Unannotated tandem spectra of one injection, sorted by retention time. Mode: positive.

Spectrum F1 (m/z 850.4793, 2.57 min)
Product m/z: 128.0827,156.0794,554.3010,703.3884,704.3913,735.4153,736.4150,818.4521,819.4603,850.4800
RelativeIntensity: 0.01,0.03,0.02,0.03,0.01,0.04,0.02,0.07,0.03,1.00

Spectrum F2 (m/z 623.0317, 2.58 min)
Product m/z: 331.9441,393.9643,413.9715,415.9677,455.9835,475.9899,477.9859,540.0042,558.0156,623.0322
RelativeIntensity: 0.10,0.18,0.11,0.11,0.15,0.18,0.31,0.78,0.26,1.00

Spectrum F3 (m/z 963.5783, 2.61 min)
Product m/z: 208.1158,222.1328,223.1364,321.2079,322.2095,324.2200,335.2239,336.2269,437.3056,545.3677
RelativeIntensity: 0.13,0.52,0.07,0.26,0.05,0.05,1.00,0.22,0.04,0.04

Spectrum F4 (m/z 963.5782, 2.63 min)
Product m/z: 208.1160,209.1192,222.1326,223.1364,321.2076,322.2108,324.2184,335.2237,336.2268,437.3063
RelativeIntensity: 0.49,0.06,0.53,0.07,0.88,0.16,0.08,1.00,0.21,0.06

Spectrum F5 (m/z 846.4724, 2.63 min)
Product m/z: 100.0835,128.0815,156.0795,213.1426,243.1551,397.2985,450.1642,735.4155,818.4522,846.4689
RelativeIntensity: 0.12,0.33,1.00,0.29,0.22,0.22,0.25,0.13,0.25,0.20

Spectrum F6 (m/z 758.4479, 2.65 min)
Product m/z: 324.2182,437.3068,493.3265,578.3807,579.3846,638.4031,639.4064,698.4251,699.4288,758.4464
RelativeIntensity: 0.37,0.25,0.21,0.75,0.27,0.79,0.32,0.90,0.41,1.00

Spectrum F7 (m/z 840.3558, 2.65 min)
Product m/z: 123.0908,154.0633,208.1157,299.1525,320.1389,321.2073,322.2099,416.2006,470.2501,471.2530
RelativeIntensity: 0.42,0.30,0.21,0.32,0.22,0.21,0.16,0.27,1.00,0.31

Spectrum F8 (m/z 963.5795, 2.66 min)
Product m/z: 208.1159,209.1195,222.1329,321.2074,322.2103,324.2192,335.2236,336.2271,437.3068,531.3505
RelativeIntensity: 0.54,0.08,0.14,1.00,0.20,0.06,0.26,0.05,0.05,0.07

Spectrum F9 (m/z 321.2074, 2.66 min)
Product m/z: 91.0236,95.0550,105.0421,133.0756,149.0737,161.0764,180.1187,181.1199,208.1157,209.1176
RelativeIntensity: 0.04,0.13,0.04,0.08,0.04,0.05,0.52,0.05,1.00,0.06

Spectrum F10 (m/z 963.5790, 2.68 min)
Product m/z: 180.1186,208.1158,209.1192,222.1325,321.2075,322.2106,324.2187,335.2235,437.3076,531.3516
RelativeIntensity: 0.04,0.58,0.08,0.08,1.00,0.20,0.06,0.14,0.05,0.07

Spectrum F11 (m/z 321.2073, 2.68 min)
Product m/z: 81.0371,91.0231,93.0400,95.0551,145.0771,164.0872,180.1184,181.1193,208.1161,209.1195
RelativeIntensity: 0.04,0.05,0.04,0.11,0.04,0.05,0.62,0.06,1.00,0.10

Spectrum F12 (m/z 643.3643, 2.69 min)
Product m/z: 114.0642,142.0626,196.1151,208.1156,211.1267,220.0804,255.1563,321.2076,324.2183,515.3210
RelativeIntensity: 0.51,1.00,0.13,0.43,0.23,0.16,0.18,0.34,0.52,0.17

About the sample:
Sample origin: Moorena bouillonii
MS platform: impact HD
Study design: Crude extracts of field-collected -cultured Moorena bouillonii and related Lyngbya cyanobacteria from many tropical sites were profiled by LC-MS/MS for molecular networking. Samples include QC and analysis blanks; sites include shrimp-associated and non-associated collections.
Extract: dichloromethane-methanol (2:1)
Setting: Guam
Shrimp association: nonshrimp
Material: cyanobacterial biomass
Latitude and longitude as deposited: 13.44 N, 144.64 E
Title: Moorena bouillonii extracts
